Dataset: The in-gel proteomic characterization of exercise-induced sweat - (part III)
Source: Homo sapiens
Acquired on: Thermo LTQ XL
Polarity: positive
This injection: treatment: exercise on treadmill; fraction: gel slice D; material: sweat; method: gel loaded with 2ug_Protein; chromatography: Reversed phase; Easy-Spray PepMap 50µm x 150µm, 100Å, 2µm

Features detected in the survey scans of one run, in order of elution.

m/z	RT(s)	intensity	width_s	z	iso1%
908.405	2428	8.5e4	24	2	57
1203.004	2428	8.5e4	24	1	80
1120.994	2428	6.9e4	24	-	-
1493.990	2428	6.5e4	32	-	-
1371.944	2428	6.3e4	48	3	168
1494.324	2428	5.3e4	32	-	-
1598.347	2428	5.2e4	32	3	190
1729.803	2428	5.1e4	24	2	129
1648.774	2428	4.6e4	32	-	-
1017.867	2428	4.4e4	88	-	-
1207.249	2428	4.3e4	32	-	-
1384.684	2428	4.3e4	32	2	170
899.008	2436	1.6e5	33	2	117
731.029	2436	1.2e5	25	-	-
867.771	2436	1.0e5	25	-	-
867.102	2436	1.0e5	25	1	48
599.674	2436	5.6e4	25	3	133
1121.245	2436	4.6e4	32	-	-
832.438	2445	9.1e5	33	-	-
832.689	2445	5.2e5	33	-	-
832.938	2445	2.7e5	41	-	-
833.190	2445	1.6e5	41	-	-
1109.580	2445	7.1e4	41	-	-
1109.915	2445	4.7e4	41	-	-
835.942	2453	9.6e5	33	1	8
836.192	2453	6.2e5	33	-	-
836.441	2453	3.7e5	33	-	-
836.692	2453	1.5e5	33	-	-
889.037	2462	9.8e4	31	2	75
772.375	2462	7.1e4	41	3	122
965.132	2462	6.0e4	31	-	-
671.334	2462	4.4e4	31	-	-
747.757	2469	3.0e5	23	3	115
665.329	2469	2.6e5	39	3	109
767.044	2469	1.5e5	23	3	108
863.473	2469	7.9e4	31	-	-
595.282	2469	7.1e4	47	-	-
629.371	2469	5.2e4	31	-	-
516.287	2469	4.2e4	31	-	-
855.399	2469	4.2e4	31	-	-
